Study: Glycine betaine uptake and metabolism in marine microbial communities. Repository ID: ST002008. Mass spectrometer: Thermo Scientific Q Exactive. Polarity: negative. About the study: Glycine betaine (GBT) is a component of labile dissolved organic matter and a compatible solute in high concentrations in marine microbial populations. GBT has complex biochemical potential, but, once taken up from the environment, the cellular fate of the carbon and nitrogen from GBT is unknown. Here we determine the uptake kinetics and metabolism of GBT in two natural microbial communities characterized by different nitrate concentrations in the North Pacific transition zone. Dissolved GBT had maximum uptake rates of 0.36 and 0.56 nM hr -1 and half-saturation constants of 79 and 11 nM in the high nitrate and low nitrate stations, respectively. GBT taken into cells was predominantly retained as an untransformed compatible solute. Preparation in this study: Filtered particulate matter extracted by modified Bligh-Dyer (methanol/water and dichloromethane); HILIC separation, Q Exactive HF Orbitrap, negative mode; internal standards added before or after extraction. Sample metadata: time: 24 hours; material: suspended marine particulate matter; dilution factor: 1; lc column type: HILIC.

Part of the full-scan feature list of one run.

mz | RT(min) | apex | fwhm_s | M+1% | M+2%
60.9874 | 0.04 | 8.8e5 | 3 | - | -
90.0086 | 0.08 | 2.7e6 | 2 | - | -
145.0511 | 0.08 | 2.5e6 | 2 | - | -
131.0353 | 0.08 | 2.5e6 | 2 | - | -
122.0350 | 0.08 | 2.1e6 | 4 | - | -
136.0507 | 0.08 | 1.9e6 | 2 | - | -
99.9247 | 0.08 | 1.8e6 | 4 | - | -
157.0512 | 0.08 | 1.0e6 | 2 | - | -
133.0510 | 0.08 | 8.5e5 | 2 | - | -
159.0669 | 0.08 | 7.2e5 | 2 | - | -
175.0619 | 0.08 | 7.0e5 | 3 | - | -
76.9902 | 0.09 | 4.4e6 | 4 | - | -
83.0239 | 0.09 | 4.3e6 | 6 | - | -
63.9914 | 0.09 | 6.9e5 | 3 | - | -
74.0236 | 0.10 | 2.7e6 | 2 | - | -
65.9973 | 0.10 | 2.5e6 | 2 | - | -
68.0130 | 0.10 | 1.7e6 | 3 | - | -
96.9590 | 0.10 | 1.2e6 | 4 | - | -
63.9612 | 0.10 | 9.9e5 | 5 | - | -
98.0236 | 0.10 | 7.3e5 | 3 | - | -
119.0241 | 0.11 | 8.5e5 | 3 | - | -
82.0287 | 0.11 | 7.9e5 | 3 | - | -
96.0080 | 0.11 | 7.1e5 | 3 | - | -
255.2332 | 0.12 | 1.8e6 | 15 | 13 | -
283.2646 | 0.12 | 1.4e6 | 27 | - | -
85.0283 | 0.12 | 7.1e5 | 2 | - | -
211.9464 | 0.13 | 1.0e6 | 2 | - | -
75.0076 | 0.14 | 2.1e6 | 11 | - | -
114.9352 | 0.14 | 8.1e5 | 6 | - | -
65.0133 | 0.15 | 2.8e6 | 6 | - | -
132.0558 | 0.15 | 1.9e6 | 3 | - | -
82.0399 | 0.15 | 1.6e6 | 2 | - | -
120.0557 | 0.15 | 1.2e6 | 4 | - | -
145.0511 | 0.15 | 1.0e6 | 2 | - | -
130.0401 | 0.15 | 8.7e5 | 4 | - | -
121.0509 | 0.15 | 8.7e5 | 2 | - | -
60.9879 | 0.16 | 5.0e6 | 2 | 5 | -
60.9949 | 0.16 | 2.5e6 | 3 | - | -
60.9829 | 0.16 | 9.2e5 | 2 | - | -
60.9879 | 0.17 | 5.1e6 | 4 | 5 | -
60.9888 | 0.17 | 2.5e6 | 5 | 11 | -
61.0003 | 0.17 | 1.0e6 | 3 | - | -
60.9956 | 0.18 | 5.2e6 | 2 | - | -
61.0007 | 0.18 | 8.4e5 | 2 | - | -
157.0512 | 0.18 | 7.5e5 | 4 | - | -
60.9881 | 0.19 | 5.0e6 | 3 | - | -
60.9959 | 0.19 | 4.1e6 | 2 | - | -
60.9831 | 0.19 | 9.3e5 | 3 | - | -
60.9832 | 0.20 | 9.6e5 | 2 | - | -
94.9795 | 0.22 | 1.1e6 | 10 | - | -
82.0399 | 0.24 | 1.6e6 | 2 | - | -
92.0243 | 0.24 | 1.2e6 | 2 | - | -
121.0509 | 0.24 | 7.7e5 | 2 | - | -
107.0433 | 0.24 | 7.3e5 | 2 | - | -
216.8536 | 0.26 | 9.7e5 | 20 | - | -
145.0511 | 0.28 | 7.5e5 | 3 | - | -
60.9833 | 0.29 | 1.3e6 | 2 | - | -
61.0007 | 0.29 | 7.9e5 | 3 | - | -
60.0080 | 0.34 | 3.2e6 | 3 | 3 | -
83.0239 | 0.35 | 3.4e6 | 2 | - | -
107.0352 | 0.35 | 3.1e6 | 2 | - | -
109.0397 | 0.35 | 2.3e6 | 2 | - | -
91.0290 | 0.35 | 2.1e6 | 2 | - | -
132.0557 | 0.35 | 1.8e6 | 2 | - | -
82.0399 | 0.35 | 1.6e6 | 2 | - | -
92.0243 | 0.35 | 1.4e6 | 2 | - | -
145.0511 | 0.35 | 1.3e6 | 2 | - | -
105.0447 | 0.35 | 8.3e5 | 2 | - | -
120.0557 | 0.35 | 7.9e5 | 2 | - | -
136.0507 | 0.35 | 7.5e5 | 2 | - | -
61.9871 | 0.36 | 2.7e6 | 14 | - | -
83.0239 | 0.38 | 2.2e6 | 3 | - | -
109.0397 | 0.38 | 1.5e6 | 3 | - | -
82.0399 | 0.38 | 8.8e5 | 2 | - | -
107.0352 | 0.39 | 1.5e6 | 2 | - | -
132.0558 | 0.40 | 1.3e6 | 3 | - | -
60.9948 | 0.44 | 3.1e6 | 5 | - | -
60.9890 | 0.45 | 2.2e6 | 3 | - | -
60.9881 | 0.46 | 4.0e6 | 3 | - | -
60.9957 | 0.47 | 5.2e6 | 3 | - | -
60.9887 | 0.47 | 3.0e6 | 2 | - | -
60.9831 | 0.47 | 1.2e6 | 2 | - | -
61.0006 | 0.48 | 1.3e6 | 6 | - | -
60.9887 | 0.49 | 3.6e6 | 2 | - | -
60.9837 | 0.49 | 8.0e5 | 2 | - | -
60.9949 | 0.50 | 2.9e6 | 2 | 3 | -
60.9886 | 0.50 | 2.2e6 | 4 | - | -
60.9668 | 0.51 | 8.5e5 | 7 | - | -
60.9878 | 0.51 | 3.3e6 | 2 | - | -
75.0076 | 0.51 | 1.6e6 | 76 | - | -
214.0706 | 0.51 | 1.1e6 | 31 | - | -
61.0009 | 0.53 | 1.1e6 | 2 | - | -
132.0557 | 0.53 | 1.1e6 | 3 | - | -
145.0511 | 0.53 | 7.0e5 | 3 | - | -
83.0239 | 0.54 | 2.2e6 | 2 | - | -
107.0352 | 0.54 | 2.0e6 | 3 | - | -
109.0396 | 0.54 | 1.5e6 | 2 | - | -
60.9830 | 0.54 | 1.3e6 | 6 | - | -
82.0399 | 0.54 | 1.1e6 | 2 | - | -
91.0290 | 0.54 | 9.9e5 | 7 | - | -
